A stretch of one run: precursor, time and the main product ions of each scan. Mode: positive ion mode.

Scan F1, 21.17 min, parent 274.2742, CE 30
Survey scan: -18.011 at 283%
strong (> 40 %)	274.2743
medium (10–40 %)	56.0873, 102.0253, 107.0461

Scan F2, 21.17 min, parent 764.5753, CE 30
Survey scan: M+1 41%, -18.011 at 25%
strong (> 40 %)	102.1274
medium (10–40 %)	103.1313, 510.1021

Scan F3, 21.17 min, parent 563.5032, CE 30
strong (> 40 %)	88.1118, 102.1274, 563.5032
medium (10–40 %)	77.1011

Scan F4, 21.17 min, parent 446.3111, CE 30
strong (> 40 %)	88.1122, 102.1276
medium (10–40 %)	136.1039, 379.4322

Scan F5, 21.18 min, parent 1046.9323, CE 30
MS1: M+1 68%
strong (> 40 %)	149.8842, 337.3517, 760.1437

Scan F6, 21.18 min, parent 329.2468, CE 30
strong (> 40 %)	102.1276
medium (10–40 %)	51.4207, 58.2059, 61.6756, 73.0815, 88.1120

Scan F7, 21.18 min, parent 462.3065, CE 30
strong (> 40 %)	88.1120
medium (10–40 %)	63.5026, 72.6530, 74.8033, 99.7532, 103.8715, 119.7248, 164.1173, 190.4739

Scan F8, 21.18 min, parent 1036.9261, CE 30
strong (> 40 %)	142.6521, 524.9049, 742.3035

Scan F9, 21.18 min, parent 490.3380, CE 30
strong (> 40 %)	88.1121, 102.1275
medium (10–40 %)	63.5137, 116.2614, 254.7793

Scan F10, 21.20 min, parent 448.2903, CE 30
strong (> 40 %)	88.1123, 99.9887, 102.1277, 327.9296

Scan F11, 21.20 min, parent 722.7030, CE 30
strong (> 40 %)	88.1121, 129.9101, 232.1250, 380.2134

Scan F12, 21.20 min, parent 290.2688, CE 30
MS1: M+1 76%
strong (> 40 %)	187.9775
medium (10–40 %)	63.0958, 149.5122, 257.2635

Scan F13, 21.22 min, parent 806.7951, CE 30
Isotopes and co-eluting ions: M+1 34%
strong (> 40 %)	88.1123
medium (10–40 %)	88.1184, 184.0725, 223.7654, 423.0212

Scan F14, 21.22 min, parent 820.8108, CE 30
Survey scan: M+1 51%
strong (> 40 %)	102.1276
medium (10–40 %)	95.0001, 315.2864, 440.5844

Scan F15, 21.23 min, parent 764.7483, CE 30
strong (> 40 %)	102.1275
weak (≤ 10 %)	103.1313, 177.8213, 354.0537

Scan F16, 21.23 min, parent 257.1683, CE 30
strong (> 40 %)	257.1677
medium (10–40 %)	188.0208

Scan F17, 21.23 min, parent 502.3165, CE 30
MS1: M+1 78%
strong (> 40 %)	88.1119
medium (10–40 %)	62.5692, 102.1279, 103.4004, 110.8364, 147.3114

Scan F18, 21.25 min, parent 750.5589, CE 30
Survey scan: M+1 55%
strong (> 40 %)	88.1119
weak (≤ 10 %)	300.7311, 395.2776, 567.3793

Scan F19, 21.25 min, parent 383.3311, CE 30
strong (> 40 %)	383.3306
medium (10–40 %)	59.0690, 148.9076, 198.9408

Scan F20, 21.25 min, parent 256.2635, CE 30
strong (> 40 %)	256.2635
weak (≤ 10 %)	146.1467, 164.9956, 194.0090, 230.1511

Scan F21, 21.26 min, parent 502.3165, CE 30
strong (> 40 %)	88.1120
medium (10–40 %)	61.5285, 67.8636, 72.0936, 86.2576, 102.2666

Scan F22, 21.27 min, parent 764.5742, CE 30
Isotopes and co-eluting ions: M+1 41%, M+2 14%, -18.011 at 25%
strong (> 40 %)	102.1276
weak (≤ 10 %)	286.9621, 368.9273, 510.6679

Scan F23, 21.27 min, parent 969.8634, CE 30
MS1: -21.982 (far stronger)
strong (> 40 %)	109.1012, 121.1012, 158.1900, 166.9083, 468.0867, 643.5739, 644.5707, 645.5645, 655.5677, 656.5704

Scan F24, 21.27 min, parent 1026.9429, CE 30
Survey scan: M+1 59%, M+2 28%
strong (> 40 %)	119.9385, 821.8866, 864.0045, 989.4785

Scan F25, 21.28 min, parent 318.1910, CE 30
strong (> 40 %)	53.0483, 161.5486, 163.6047, 274.5754

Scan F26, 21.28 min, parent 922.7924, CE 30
strong (> 40 %)	102.1275, 922.7898
weak (≤ 10 %)	122.8360, 195.2344, 205.8164, 566.7820

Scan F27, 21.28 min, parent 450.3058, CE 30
strong (> 40 %)	88.1118
medium (10–40 %)	58.2315, 72.3882, 77.5837, 93.8492, 199.6825

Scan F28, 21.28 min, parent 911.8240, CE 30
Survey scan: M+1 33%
strong (> 40 %)	233.1610, 267.1598, 626.5226, 732.4882

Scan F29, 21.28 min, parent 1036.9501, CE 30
strong (> 40 %)	110.9002, 114.2081, 162.3595, 188.8022, 282.5436

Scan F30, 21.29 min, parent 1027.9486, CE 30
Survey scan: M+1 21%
strong (> 40 %)	130.9042, 372.9933, 376.3645, 419.3924, 553.6383, 633.2956, 749.3483

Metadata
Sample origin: Caenorhabditis elegans
Mass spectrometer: Thermo Orbitrap ID-X Tribrid
This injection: method: positive mode lipidomics, C18; genotype: osm-8(dr170) ptr-23(dr180) double mutant; time: day 1 adult; material: whole worms (day 1 adults); medium: NGM plates with OP50, 51 mM NaCl; chromatography: Reversed phase; Thermo Accucore Vanquish C18+ UHPLC (100 x 2.1mm, 1.5um)
Dataset: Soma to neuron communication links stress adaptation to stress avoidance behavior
